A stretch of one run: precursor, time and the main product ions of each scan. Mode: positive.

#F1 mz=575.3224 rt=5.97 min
98.1035 / 2, 116.0735 / 5, 117.0794 / 3, 124.1160 / 7, 158.0985 / 11, 172.1171 / 15, 181.0985 / 2, 186.0879 / 3, 206.1023 / 8, 229.1538 / 10, 230.1576 / 4, 243.1850 / 2, 271.1801 / 100, 272.1796 / 19, 273.1805 / 3, 299.1394 / 4, 299.1744 / 38, 300.1765 / 20, 319.1817 / 23, 320.1826 / 4, 412.2564 / 9, 413.2596 / 3

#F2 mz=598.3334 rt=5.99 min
145.1030 / 2, 159.1209 / 4, 161.1361 / 3, 162.0566 / 100, 163.0609 / 9, 180.1034 / 6, 190.0501 / 52, 191.0549 / 4, 199.1449 / 2, 208.0602 / 73, 209.0640 / 11, 213.1646 / 4, 227.1425 / 2, 227.1786 / 2, 245.1542 / 4, 247.1649 / 2, 319.2397 / 3, 337.2501 / 3, 355.2614 / 34, 356.2653 / 9, 357.2672 / 2, 462.2644 / 2

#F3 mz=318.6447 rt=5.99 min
105.0723 / 6, 107.0901 / 11, 131.0852 / 6, 135.1202 / 7, 147.1178 / 10, 159.1248 / 6, 165.0918 / 17, 180.1061 / 6, 184.0133 / 7, 185.1317 / 9, 187.1501 / 10, 192.0384 / 7, 199.1447 / 9, 202.0188 / 15, 213.1607 / 13, 238.0410 / 12, 246.0061 / 33, 256.0490 / 32, 264.0164 / 23, 282.0269 / 100, 283.0265 / 14, 300.0378 / 16

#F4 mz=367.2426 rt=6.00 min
105.0726 / 10, 107.0926 / 6, 109.1034 / 6, 121.1003 / 7, 131.0873 / 9, 145.1062 / 13, 157.1056 / 8, 159.1127 / 9, 171.1180 / 6, 185.1317 / 7, 199.1453 / 6, 202.0206 / 11, 210.0433 / 12, 238.0408 / 20, 246.0063 / 17, 254.0361 / 12, 256.0477 / 31, 264.0173 / 13, 282.0273 / 100, 283.0289 / 11, 300.0344 / 11, 355.2599 / 32

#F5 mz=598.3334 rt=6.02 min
126.0256 / 4, 144.0491 / 4, 146.0618 / 10, 147.1191 / 4, 162.0572 / 100, 163.0601 / 11, 180.1052 / 9, 185.1317 / 3, 190.0510 / 61, 191.0537 / 10, 208.0273 / 4, 208.0608 / 97, 209.0646 / 12, 213.1626 / 3, 227.1438 / 5, 245.1535 / 5, 273.1876 / 5, 337.2480 / 7, 338.2638 / 4, 355.2606 / 48, 356.2639 / 8, 462.2613 / 9

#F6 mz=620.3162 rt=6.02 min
148.0044 / 3, 177.0556 / 4, 190.0473 / 3, 202.0822 / 3, 206.9999 / 3, 230.0417 / 100, 231.0479 / 14, 319.1295 / 3, 331.9570 / 3, 393.9665 / 6, 395.2535 / 3, 413.2659 / 34, 414.2697 / 7, 477.9888 / 6, 484.2412 / 4, 485.2562 / 3, 502.2473 / 3, 520.2700 / 6, 521.2678 / 4, 540.0016 / 14, 558.0238 / 5, 620.3159 / 42

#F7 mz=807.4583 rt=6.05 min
120.0838 / 5, 148.0096 / 5, 151.1496 / 5, 208.0630 / 9, 349.1862 / 5, 352.2594 / 5, 355.2014 / 6, 368.1952 / 5, 393.2650 / 20, 400.2095 / 6, 421.3485 / 5, 437.1913 / 100, 438.1917 / 47, 439.2043 / 8, 445.1785 / 5, 447.2349 / 5, 479.2439 / 6, 491.3183 / 7, 497.3255 / 5, 577.5045 / 5, 588.2295 / 6, 610.3110 / 5

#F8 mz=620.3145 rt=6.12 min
127.0777 / 5, 148.0063 / 6, 183.1150 / 5, 190.9570 / 5, 213.1688 / 5, 230.0401 / 100, 231.0467 / 7, 283.0217 / 5, 288.2704 / 5, 331.9595 / 7, 333.9454 / 5, 413.2602 / 14, 455.9898 / 7, 475.9881 / 12, 477.9920 / 12, 484.2605 / 5, 502.2573 / 10, 520.2869 / 6, 540.0016 / 27, 541.0127 / 12, 558.0098 / 12, 620.3194 / 29

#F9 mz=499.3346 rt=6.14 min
81.0768 / 3, 126.0276 / 2, 129.0741 / 2, 137.0548 / 2, 161.1384 / 3, 184.0768 / 2, 195.0041 / 18, 205.1242 / 2, 206.1002 / 2, 210.1213 / 4, 219.1140 / 2, 229.0732 / 3, 261.1827 / 2, 276.1099 / 2, 335.1831 / 2, 367.2173 / 2, 377.1898 / 2, 399.2526 / 5, 479.3058 / 2, 497.3110 / 11, 497.3603 / 7, 499.3357 / 100

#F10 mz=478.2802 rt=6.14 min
96.0851 / 4, 98.0647 / 8, 124.1151 / 15, 151.1141 / 4, 158.0977 / 20, 159.1006 / 9, 172.1138 / 6, 176.1090 / 5, 177.0562 / 5, 189.1273 / 6, 201.1642 / 5, 206.0996 / 4, 271.1772 / 36, 272.1874 / 7, 306.2292 / 6, 306.2776 / 100, 307.2817 / 26, 436.2532 / 6, 442.3191 / 4, 449.2437 / 8, 467.1735 / 6, 476.3401 / 7

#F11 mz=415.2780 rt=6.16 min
119.0897 / 15, 133.1026 / 19, 135.1212 / 5, 141.0737 / 7, 148.1161 / 5, 149.1378 / 8, 153.0920 / 6, 159.1240 / 6, 163.1111 / 6, 171.1490 / 6, 173.1256 / 6, 175.1488 / 8, 193.1090 / 6, 201.1285 / 8, 201.1625 / 7, 217.1881 / 6, 222.1659 / 6, 247.1729 / 7, 250.0771 / 6, 357.2775 / 17, 395.2156 / 7, 415.2780 / 100

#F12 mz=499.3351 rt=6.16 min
123.0848 / 5, 150.1496 / 4, 155.0703 / 4, 195.0043 / 19, 199.1562 / 5, 263.1785 / 4, 280.2356 / 5, 295.2230 / 5, 306.2769 / 4, 313.2130 / 5, 353.2075 / 9, 367.2043 / 4, 399.2514 / 6, 431.2405 / 9, 433.2773 / 6, 449.2513 / 5, 480.3054 / 5, 481.3367 / 6, 496.3268 / 4, 497.3218 / 32, 497.3546 / 43, 499.3364 / 100

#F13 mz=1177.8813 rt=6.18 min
339.2664 / 3, 357.2769 / 86, 358.2798 / 23, 359.2833 / 3, 375.2873 / 46, 376.2903 / 12, 377.2933 / 1, 393.2972 / 7, 394.3024 / 2, 749.5693 / 1, 767.5811 / 13, 768.5836 / 7, 769.5876 / 2, 785.5918 / 100, 786.5943 / 75, 787.5033 / 1, 787.5974 / 20, 788.5992 / 3

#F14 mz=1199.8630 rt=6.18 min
357.2789 / 1, 410.3238 / 1, 415.2797 / 66, 416.2831 / 18, 417.2863 / 3, 433.2902 / 9, 434.2942 / 2, 608.4194 / 4, 608.9210 / 4, 609.4219 / 2, 785.5917 / 2, 786.5939 / 2, 805.4601 / 1, 807.5732 / 100, 808.5762 / 59, 809.5782 / 15, 810.5814 / 2, 823.5360 / 1

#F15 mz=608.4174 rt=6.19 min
147.1184 / 1, 221.1526 / 1, 243.2135 / 1, 321.2576 / 2, 339.2666 / 5, 340.2666 / 1, 357.2769 / 100, 358.2806 / 24, 359.2860 / 4, 375.2876 / 2, 403.2635 / 2, 412.2750 / 2, 412.7705 / 1, 421.2782 / 1, 431.2462 / 2, 449.2585 / 8, 450.2596 / 2, 467.2679 / 5, 468.2721 / 3, 599.4099 / 2, 599.9099 / 2, 608.4223 / 6

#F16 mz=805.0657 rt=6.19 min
357.2773 / 24, 358.2806 / 8, 359.2840 / 1, 375.2874 / 8, 376.2918 / 2, 393.2976 / 1, 410.3241 / 14, 411.3281 / 4, 412.3296 / 1, 415.2798 / 100, 416.2833 / 18, 433.2911 / 17, 434.2935 / 3, 599.4135 / 1, 599.9144 / 1, 608.4189 / 27, 608.9205 / 23, 609.4230 / 9, 609.9243 / 3, 610.4225 / 1, 785.5958 / 3, 786.5959 / 1

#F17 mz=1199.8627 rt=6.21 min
357.2772 / 2, 410.3229 / 1, 415.2799 / 83, 416.2827 / 22, 417.2865 / 3, 419.1828 / 1, 433.2901 / 14, 434.2942 / 4, 608.4203 / 3, 608.9195 / 2, 609.4232 / 1, 785.5906 / 2, 786.5943 / 1, 805.4599 / 1, 807.5732 / 100, 808.5771 / 52, 809.5806 / 13, 810.5826 / 2, 823.5349 / 1

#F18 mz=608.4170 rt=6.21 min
175.1542 / 2, 201.1663 / 2, 215.1789 / 1, 221.1531 / 2, 243.2122 / 2, 247.1711 / 2, 261.1806 / 2, 321.2534 / 2, 339.2681 / 5, 340.2752 / 2, 357.2769 / 100, 358.2796 / 27, 359.2846 / 3, 403.2738 / 2, 412.2721 / 2, 431.2438 / 4, 449.2592 / 9, 450.2558 / 2, 467.2675 / 7, 468.2656 / 2, 599.4180 / 2, 608.4150 / 6

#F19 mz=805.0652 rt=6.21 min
357.2761 / 17, 358.2813 / 5, 375.2886 / 6, 376.2879 / 2, 393.2971 / 1, 410.3237 / 12, 411.3282 / 3, 413.2646 / 2, 415.2800 / 100, 416.2820 / 18, 417.2875 / 1, 433.2907 / 18, 434.2947 / 3, 608.4209 / 11, 608.9225 / 10, 609.4227 / 4, 609.9186 / 1, 785.5944 / 2, 786.5947 / 1

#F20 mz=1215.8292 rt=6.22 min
168.0891 / 2, 357.2768 / 3, 401.1845 / 2, 415.2813 / 4, 429.2145 / 3, 430.2672 / 2, 431.2520 / 12, 432.2551 / 5, 434.2501 / 2, 784.1033 / 2, 807.5620 / 2, 821.4163 / 3, 822.4474 / 2, 823.5364 / 100, 824.3030 / 2, 824.4377 / 2, 824.5399 / 46, 825.5424 / 13, 826.5099 / 3, 827.4756 / 2, 827.5297 / 3, 1074.6399 / 2

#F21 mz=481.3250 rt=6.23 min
121.1039 / 5, 147.1207 / 9, 161.1345 / 5, 184.0819 / 7, 191.1069 / 14, 226.1809 / 6, 299.2532 / 5, 306.2756 / 29, 307.2805 / 15, 313.2146 / 7, 314.2185 / 6, 341.2072 / 9, 397.2730 / 16, 431.2465 / 11, 432.2456 / 8, 435.2453 / 5, 437.2179 / 5, 437.2627 / 58, 438.2563 / 9, 463.3197 / 5, 479.3135 / 7, 481.3277 / 100

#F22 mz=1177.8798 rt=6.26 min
293.2534 / 4, 315.2304 / 3, 355.2647 / 5, 357.2775 / 100, 358.2809 / 34, 373.2749 / 7, 374.2732 / 5, 375.2885 / 54, 376.2893 / 15, 393.2619 / 11, 419.1783 / 5, 702.3340 / 3, 767.5948 / 8, 768.5835 / 4, 783.4871 / 4, 783.5582 / 6, 783.6030 / 5, 784.5748 / 5, 785.5908 / 49, 786.5856 / 20, 787.5994 / 8, 1160.1899 / 3

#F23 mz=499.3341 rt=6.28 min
81.0780 / 4, 121.1049 / 4, 126.0235 / 4, 147.1152 / 3, 148.0032 / 3, 150.9600 / 3, 171.1164 / 4, 184.0745 / 3, 185.0759 / 3, 193.0238 / 4, 195.0036 / 9, 228.0498 / 4, 253.1554 / 3, 314.2031 / 3, 333.2321 / 7, 337.2663 / 4, 387.1375 / 4, 431.2702 / 4, 479.3245 / 3, 497.3177 / 12, 497.3763 / 5, 499.3393 / 100

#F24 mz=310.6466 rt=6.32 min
95.0912 / 7, 105.0749 / 12, 107.0909 / 13, 109.1046 / 6, 145.1047 / 6, 159.1197 / 9, 173.1357 / 6, 184.0033 / 6, 186.0242 / 11, 199.1485 / 7, 220.0264 / 7, 222.0452 / 9, 230.0107 / 19, 238.0383 / 24, 240.0525 / 20, 248.0247 / 14, 254.1965 / 5, 255.2054 / 7, 261.1805 / 6, 266.0318 / 100, 267.0350 / 14, 284.0420 / 12

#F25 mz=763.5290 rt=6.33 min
180.1058 / 1, 192.0696 / 1, 213.1241 / 1, 293.1740 / 1, 391.2462 / 25, 392.2447 / 5, 393.2591 / 100, 394.2606 / 26, 395.2617 / 2, 449.2391 / 1

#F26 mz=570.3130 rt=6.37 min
104.1100 / 45, 105.1106 / 5, 140.0668 / 4, 184.0743 / 83, 185.0781 / 4, 192.0571 / 5, 229.1518 / 4, 258.1160 / 5, 313.2665 / 14, 315.2386 / 5, 359.6863 / 4, 364.1184 / 4, 429.2302 / 7, 430.2341 / 4, 447.2293 / 8, 456.3237 / 4, 465.2533 / 11, 502.3268 / 9, 520.3345 / 100, 521.3404 / 19, 522.3421 / 6, 568.3104 / 4

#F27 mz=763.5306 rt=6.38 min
104.1100 / 16, 112.1126 / 8, 184.0760 / 19, 192.0606 / 7, 247.1323 / 9, 301.1633 / 6, 337.6709 / 7, 391.2410 / 48, 392.2523 / 7, 393.2587 / 100, 394.2092 / 9, 394.2601 / 39, 403.2847 / 7, 434.2059 / 7, 483.2415 / 8, 520.3479 / 32, 521.3333 / 15, 542.3283 / 8, 567.2540 / 7, 620.2781 / 11, 638.2970 / 11, 761.4185 / 7

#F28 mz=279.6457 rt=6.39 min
86.1012 / 9, 104.1110 / 40, 112.9943 / 14, 125.0023 / 22, 131.0051 / 16, 136.9336 / 7, 149.0157 / 21, 154.9459 / 5, 162.9485 / 11, 163.0205 / 5, 167.0232 / 9, 172.9534 / 10, 184.0740 / 100, 185.0797 / 6, 190.9655 / 19, 192.9570 / 6, 198.9686 / 11, 216.9795 / 40, 217.9859 / 6, 228.9777 / 17, 246.9896 / 6, 258.0406 / 7

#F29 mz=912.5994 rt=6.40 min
104.1101 / 20, 105.1115 / 3, 184.0719 / 12, 244.1257 / 3, 279.2358 / 2, 299.2540 / 2, 357.2731 / 3, 438.1859 / 2, 483.2485 / 14, 483.3188 / 2, 484.2525 / 2, 502.3203 / 5, 520.3380 / 100, 520.6766 / 2, 521.3393 / 29, 522.3431 / 5, 523.3586 / 2, 542.3201 / 66, 543.3272 / 24, 544.3365 / 2, 549.3448 / 2, 779.2463 / 2

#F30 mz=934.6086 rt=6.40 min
102.0630 / 3, 104.1110 / 19, 147.0686 / 2, 165.1676 / 2, 184.0709 / 4, 191.0658 / 2, 261.2252 / 2, 269.2216 / 3, 338.2757 / 3, 347.1455 / 2, 421.2469 / 2, 483.2522 / 14, 484.2515 / 5, 520.3347 / 10, 542.3202 / 100, 543.3246 / 31, 544.3303 / 10, 553.3469 / 2, 560.3829 / 3, 610.3913 / 2, 686.6433 / 3, 931.5720 / 2

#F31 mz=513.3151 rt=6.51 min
119.0893 / 11, 126.0412 / 6, 127.0793 / 6, 131.0171 / 5, 151.1136 / 6, 187.1515 / 5, 198.9786 / 6, 207.1749 / 6, 210.1282 / 5, 218.1706 / 6, 228.1456 / 5, 229.0546 / 8, 272.0301 / 5, 295.1441 / 9, 337.2056 / 6, 381.1743 / 6, 495.2918 / 6, 496.3969 / 5, 497.1911 / 5, 511.2554 / 7, 511.3110 / 19, 513.3204 / 100

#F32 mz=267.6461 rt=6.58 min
86.1018 / 18, 104.1105 / 63, 112.9956 / 27, 118.9269 / 12, 125.0012 / 12, 131.0038 / 35, 134.9922 / 10, 136.9308 / 11, 149.0110 / 14, 154.9422 / 17, 162.9510 / 18, 172.9524 / 13, 184.0733 / 100, 190.9637 / 44, 192.9590 / 15, 198.9723 / 34, 208.9702 / 8, 216.9798 / 43, 217.9857 / 13, 228.9773 / 39, 246.9880 / 12, 258.0471 / 10

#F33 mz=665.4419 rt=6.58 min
104.1136 / 11, 133.0885 / 6, 134.1101 / 4, 147.1169 / 3, 173.0253 / 5, 184.0761 / 9, 195.9634 / 4, 221.1434 / 4, 261.2166 / 3, 266.0280 / 3, 347.2223 / 4, 352.2179 / 5, 353.2571 / 4, 363.2560 / 3, 384.2339 / 3, 459.2426 / 8, 466.7728 / 3, 493.2045 / 5, 496.3341 / 8, 542.2408 / 4, 622.0278 / 3, 665.4460 / 100

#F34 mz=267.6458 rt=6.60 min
86.0984 / 16, 104.1110 / 46, 112.9941 / 17, 125.0023 / 7, 131.0043 / 13, 136.9374 / 7, 149.0129 / 27, 151.0776 / 8, 167.0217 / 7, 171.0363 / 7, 172.9523 / 27, 184.0758 / 100, 190.9653 / 22, 198.9680 / 21, 209.0804 / 9, 210.9636 / 7, 216.9811 / 43, 217.0889 / 8, 217.9827 / 7, 228.9768 / 34, 232.9687 / 7, 246.9934 / 18

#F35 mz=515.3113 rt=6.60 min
86.1021 / 5, 104.1114 / 65, 105.1143 / 3, 124.0522 / 2, 146.9654 / 1, 146.9864 / 8, 184.0776 / 5, 246.9872 / 1, 313.2740 / 8, 314.2742 / 3, 359.1771 / 1, 367.1919 / 2, 369.1916 / 1, 415.2173 / 2, 459.2469 / 100, 460.2518 / 5, 478.3200 / 2, 479.3390 / 1, 496.3490 / 1, 512.3254 / 2, 513.3197 / 7, 515.3047 / 6

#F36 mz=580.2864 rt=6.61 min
104.1088 / 20, 146.0654 / 16, 171.0780 / 5, 173.0961 / 5, 179.0479 / 6, 180.9590 / 4, 182.1331 / 4, 191.1310 / 4, 198.9691 / 5, 216.9809 / 4, 225.0803 / 4, 243.0307 / 4, 314.0883 / 4, 355.2576 / 5, 419.1833 / 7, 437.1947 / 6, 449.2076 / 4, 450.1945 / 4, 460.3278 / 4, 478.2677 / 4, 577.3895 / 100, 578.3925 / 42

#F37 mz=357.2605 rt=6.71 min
91.0579 / 7, 95.0906 / 14, 105.0054 / 7, 105.0727 / 12, 116.0745 / 7, 117.0752 / 7, 119.0901 / 20, 121.1083 / 20, 133.1000 / 15, 135.1184 / 20, 136.9361 / 10, 147.1201 / 16, 159.1246 / 9, 161.1341 / 11, 172.9513 / 10, 173.1347 / 11, 176.1539 / 7, 177.1682 / 10, 185.1347 / 9, 190.9696 / 10, 215.1792 / 19, 357.2558 / 100

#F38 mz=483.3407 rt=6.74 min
98.9892 / 7, 104.1084 / 6, 109.1061 / 4, 119.0853 / 4, 123.0832 / 4, 125.0027 / 11, 135.0718 / 4, 149.1356 / 5, 150.0945 / 4, 156.0549 / 4, 175.0408 / 3, 184.0745 / 28, 215.1787 / 4, 285.2387 / 4, 308.2938 / 5, 313.2717 / 9, 314.2890 / 5, 320.8942 / 4, 437.2797 / 7, 481.1956 / 4, 481.2813 / 8, 483.3440 / 100

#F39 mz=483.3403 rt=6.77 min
104.1123 / 37, 109.1067 / 4, 125.0029 / 14, 143.0121 / 5, 155.0164 / 5, 161.1284 / 5, 181.0260 / 10, 184.0753 / 59, 185.0779 / 4, 237.1118 / 4, 240.0982 / 10, 308.2957 / 6, 313.2717 / 8, 314.2835 / 6, 333.2458 / 5, 340.2943 / 5, 407.2034 / 5, 480.3438 / 4, 481.2851 / 4, 481.3062 / 4, 481.3409 / 5, 483.3425 / 100

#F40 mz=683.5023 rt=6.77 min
104.1143 / 3, 105.1132 / 2, 141.0204 / 2, 147.1135 / 2, 196.1360 / 3, 237.1049 / 3, 326.6742 / 2, 335.1967 / 2, 351.2458 / 3, 352.2538 / 2, 353.2009 / 3, 353.2721 / 4, 369.1730 / 2, 393.2518 / 2, 425.2186 / 3, 475.2111 / 2, 550.9363 / 2, 622.0235 / 2, 680.4620 / 2, 681.3798 / 2, 681.4598 / 2, 683.5035 / 100

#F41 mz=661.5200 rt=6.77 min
95.0916 / 5, 105.1173 / 3, 109.1048 / 4, 123.1169 / 6, 135.1190 / 4, 149.1358 / 5, 159.1173 / 4, 165.1294 / 5, 173.1347 / 5, 179.1463 / 5, 187.1503 / 4, 193.1595 / 4, 209.1508 / 9, 243.2169 / 3, 261.2206 / 20, 262.2231 / 5, 279.2312 / 100, 280.2317 / 18, 281.2395 / 5, 297.2404 / 24, 298.2434 / 5, 393.2564 / 10

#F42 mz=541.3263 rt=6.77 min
79.0633 / 4, 86.1062 / 4, 104.1113 / 57, 146.9827 / 11, 182.0807 / 5, 184.0701 / 6, 213.0740 / 3, 216.9790 / 3, 253.1485 / 4, 287.2296 / 3, 339.2944 / 5, 340.2647 / 4, 340.2966 / 5, 354.2229 / 4, 464.9519 / 3, 483.2405 / 12, 485.2596 / 100, 486.2783 / 8, 503.5172 / 3, 535.3326 / 5, 539.3162 / 77, 541.3324 / 9

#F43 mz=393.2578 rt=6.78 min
82.0803 / 6, 93.0740 / 6, 123.1234 / 5, 133.0703 / 6, 139.1186 / 7, 140.9872 / 11, 143.0858 / 7, 145.1002 / 6, 151.9787 / 7, 198.0308 / 6, 201.1290 / 6, 203.1099 / 6, 204.0570 / 6, 205.0338 / 5, 268.9554 / 6, 273.1387 / 7, 288.1106 / 6, 325.0529 / 6, 326.8216 / 6, 335.1809 / 8, 342.1774 / 7, 393.2590 / 100

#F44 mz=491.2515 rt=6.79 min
98.9863 / 14, 107.0904 / 5, 155.0143 / 24, 182.0410 / 12, 185.0139 / 7, 195.0747 / 6, 205.0554 / 11, 223.0675 / 14, 228.0246 / 6, 240.0690 / 13, 253.0770 / 27, 254.0804 / 9, 269.0558 / 8, 285.0512 / 17, 286.0585 / 10, 287.0634 / 27, 423.3127 / 7, 461.2410 / 10, 473.2522 / 6, 489.2994 / 8, 489.3416 / 6, 491.2534 / 100

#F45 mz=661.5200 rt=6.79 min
95.0899 / 8, 103.0800 / 7, 137.1343 / 7, 151.1132 / 6, 162.1449 / 6, 165.0915 / 13, 181.1273 / 8, 195.1374 / 6, 196.1416 / 6, 223.1679 / 8, 261.2237 / 18, 279.2298 / 100, 280.2358 / 29, 295.2278 / 6, 297.2414 / 33, 298.2398 / 12, 312.9995 / 6, 329.2577 / 6, 341.2108 / 10, 353.1970 / 6, 353.2477 / 6, 376.1152 / 6

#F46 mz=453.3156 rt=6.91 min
98.9939 / 5, 108.0663 / 2, 109.1069 / 2, 115.0409 / 40, 131.0886 / 3, 137.0587 / 4, 173.0965 / 2, 175.1152 / 2, 211.1441 / 2, 240.0993 / 2, 253.1982 / 2, 271.2018 / 2, 276.0371 / 2, 280.2085 / 2, 289.1173 / 2, 314.1025 / 2, 337.2039 / 2, 338.2021 / 3, 350.2050 / 2, 355.2133 / 9, 361.2663 / 6, 453.3145 / 100

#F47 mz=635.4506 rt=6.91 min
97.1074 / 1, 335.1961 / 1, 337.2034 / 75, 338.1535 / 1, 338.2075 / 15, 339.1893 / 4, 341.2020 / 1, 351.1803 / 2, 355.2140 / 100, 356.2170 / 22, 357.2296 / 2, 378.2394 / 2, 635.4520 / 1

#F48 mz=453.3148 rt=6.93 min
111.0508 / 2, 115.0396 / 15, 116.0393 / 3, 121.1056 / 3, 135.1186 / 2, 149.0931 / 2, 155.0134 / 3, 159.1216 / 2, 170.0441 / 2, 172.9641 / 2, 199.1569 / 2, 213.1613 / 2, 229.1505 / 2, 265.1870 / 2, 336.9572 / 2, 337.2079 / 3, 344.2115 / 2, 361.2823 / 5, 362.2770 / 4, 375.2617 / 2, 408.0255 / 2, 453.3146 / 100

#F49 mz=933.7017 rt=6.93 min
245.2245 / 5, 312.2561 / 6, 333.1691 / 8, 334.1588 / 5, 337.2044 / 55, 338.1995 / 8, 339.1931 / 7, 351.1734 / 7, 355.2155 / 79, 356.2146 / 8, 453.2027 / 5, 453.3042 / 14, 536.2321 / 5, 538.2570 / 6, 551.1005 / 5, 615.4280 / 5, 616.7335 / 5, 631.3923 / 5, 633.4398 / 13, 635.4495 / 100, 636.4503 / 43, 637.4609 / 9

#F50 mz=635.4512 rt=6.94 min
109.1078 / 3, 117.0962 / 3, 133.1123 / 4, 165.0956 / 5, 217.1233 / 3, 221.1344 / 3, 290.2224 / 4, 335.1988 / 3, 337.1363 / 4, 337.2021 / 50, 338.2045 / 20, 340.2017 / 3, 349.2382 / 4, 352.2751 / 3, 355.2149 / 100, 356.2181 / 18, 359.2059 / 6, 373.2196 / 7, 378.2365 / 4, 459.3470 / 4, 498.3302 / 4, 633.4218 / 4

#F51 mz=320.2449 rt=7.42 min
93.0738 / 21, 95.0906 / 40, 97.0687 / 18, 97.1064 / 35, 107.0899 / 54, 109.1041 / 41, 111.1198 / 29, 121.1050 / 70, 123.1197 / 19, 125.0990 / 31, 135.1194 / 100, 139.1159 / 36, 149.1347 / 32, 153.1302 / 39, 163.1475 / 34, 167.1440 / 30, 177.1627 / 34, 178.1718 / 19, 181.1591 / 29, 195.1759 / 19, 247.2394 / 55, 265.2483 / 23

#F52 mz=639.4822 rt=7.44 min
148.1196 / 2, 159.1415 / 2, 293.2055 / 2, 321.2158 / 4, 323.2685 / 2, 339.1595 / 2, 339.2190 / 55, 340.2230 / 8, 341.2063 / 5, 343.2118 / 2, 345.2379 / 2, 346.2767 / 3, 355.2160 / 3, 357.1540 / 2, 357.2295 / 100, 358.2345 / 16, 359.2439 / 2, 361.2155 / 2, 375.2398 / 51, 376.2452 / 10, 637.4309 / 2, 639.4832 / 17

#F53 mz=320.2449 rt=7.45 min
83.0950 / 20, 93.0749 / 34, 95.0882 / 25, 97.0695 / 37, 97.1039 / 30, 107.0885 / 42, 109.1050 / 24, 121.1047 / 78, 123.1194 / 28, 125.1023 / 25, 135.1202 / 95, 139.1137 / 57, 149.1348 / 77, 150.1353 / 21, 153.1261 / 18, 163.1502 / 25, 177.1672 / 34, 191.1816 / 33, 195.1749 / 30, 209.1898 / 19, 247.2407 / 100, 265.2533 / 22

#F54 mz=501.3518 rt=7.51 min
121.1067 / 6, 123.0473 / 10, 135.1196 / 8, 149.1349 / 8, 161.0959 / 6, 172.9499 / 6, 177.0714 / 7, 178.0556 / 8, 191.1457 / 6, 203.1240 / 6, 222.1304 / 6, 257.1953 / 7, 263.1281 / 6, 276.9626 / 8, 298.2118 / 7, 314.2457 / 6, 318.1759 / 6, 337.2638 / 13, 338.2759 / 8, 366.2281 / 8, 416.2624 / 12, 501.3512 / 100

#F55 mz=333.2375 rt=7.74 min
91.0579 / 100, 92.0608 / 4, 93.0771 / 5, 119.0767 / 5, 137.0981 / 8, 166.0776 / 5, 237.9053 / 4, 240.2676 / 71, 241.2712 / 31

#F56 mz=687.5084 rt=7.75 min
89.0628 / 2, 331.2237 / 2, 333.2383 / 100, 334.2399 / 20, 335.2427 / 2, 377.2662 / 42, 378.2682 / 8

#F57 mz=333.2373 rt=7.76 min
91.0589 / 100, 92.0672 / 10, 133.1103 / 3, 240.2672 / 74, 241.2786 / 14, 275.1604 / 3

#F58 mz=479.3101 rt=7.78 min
97.1067 / 7, 107.0454 / 4, 109.1060 / 4, 121.1036 / 6, 145.0192 / 4, 159.0799 / 4, 175.1433 / 6, 189.1301 / 7, 195.0956 / 4, 215.1807 / 8, 229.2050 / 4, 249.1123 / 4, 259.1295 / 4, 306.2693 / 6, 317.2471 / 8, 326.1773 / 6, 327.1902 / 18, 395.1924 / 4, 395.2556 / 22, 396.2509 / 4, 427.3413 / 6, 479.3084 / 100

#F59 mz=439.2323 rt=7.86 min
91.0618 / 3, 107.0972 / 3, 135.1269 / 3, 149.1311 / 2, 165.0889 / 6, 170.0637 / 2, 173.1034 / 3, 177.0835 / 3, 179.1091 / 3, 187.1626 / 3, 199.1444 / 3, 248.1605 / 3, 319.1941 / 29, 320.2025 / 6, 321.2054 / 3, 337.2057 / 100, 338.2132 / 20, 339.2230 / 3, 343.1049 / 3, 355.2155 / 13, 356.2214 / 5, 439.2312 / 2

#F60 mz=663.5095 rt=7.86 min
148.1112 / 2, 159.1379 / 3, 250.1162 / 2, 253.1048 / 2, 263.1814 / 3, 307.1090 / 2, 307.1461 / 3, 309.1086 / 3, 309.1345 / 2, 309.2404 / 17, 310.2419 / 4, 311.1497 / 5, 312.2171 / 2, 321.2896 / 2, 337.2779 / 3, 352.1807 / 3, 367.2479 / 3, 377.2627 / 100, 378.2279 / 3, 378.2683 / 24, 379.2613 / 2, 622.0199 / 2

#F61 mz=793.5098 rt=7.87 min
103.0781 / 5, 123.1166 / 5, 133.0937 / 8, 147.1045 / 10, 175.1007 / 5, 191.1253 / 11, 249.1689 / 6, 279.1733 / 6, 319.1841 / 14, 320.1891 / 7, 337.2015 / 100, 338.2033 / 22, 355.2126 / 21, 356.1996 / 8, 377.2659 / 17, 378.2560 / 6, 393.2262 / 88, 394.2256 / 22, 437.1674 / 8, 439.2348 / 31, 439.2727 / 10, 441.2532 / 5

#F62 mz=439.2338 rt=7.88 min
93.0732 / 4, 105.0717 / 5, 107.0906 / 5, 109.1036 / 4, 110.0662 / 4, 121.1033 / 5, 135.1174 / 4, 147.1141 / 4, 149.0596 / 5, 165.0939 / 10, 183.0851 / 4, 187.1543 / 5, 319.1992 / 21, 320.1938 / 12, 337.2049 / 100, 338.1577 / 5, 338.2049 / 19, 340.2061 / 4, 348.2866 / 4, 351.1784 / 4, 355.2141 / 13, 380.1196 / 4

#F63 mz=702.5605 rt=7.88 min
86.1014 / 2, 103.0790 / 2, 133.0886 / 3, 147.1048 / 2, 177.1083 / 2, 191.1279 / 2, 267.1117 / 2, 323.1438 / 2, 346.2732 / 2, 347.1977 / 5, 348.2162 / 3, 348.2830 / 100, 349.2899 / 23, 350.2649 / 2, 351.2469 / 1, 375.2341 / 2, 376.2854 / 1, 377.2639 / 44, 378.2624 / 7, 379.2675 / 2, 483.3344 / 2, 531.2582 / 1

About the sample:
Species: Mus musculus
MS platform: maXis 4G
Study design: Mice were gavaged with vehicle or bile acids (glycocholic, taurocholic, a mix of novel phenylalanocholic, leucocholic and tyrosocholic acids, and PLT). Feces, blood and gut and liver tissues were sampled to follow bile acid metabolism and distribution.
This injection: treatment: taurocholic acid gavage; material: feces; extract: methanol-water (7:3); time: time point 1
Title: Bile acids gavage experiment
Accession: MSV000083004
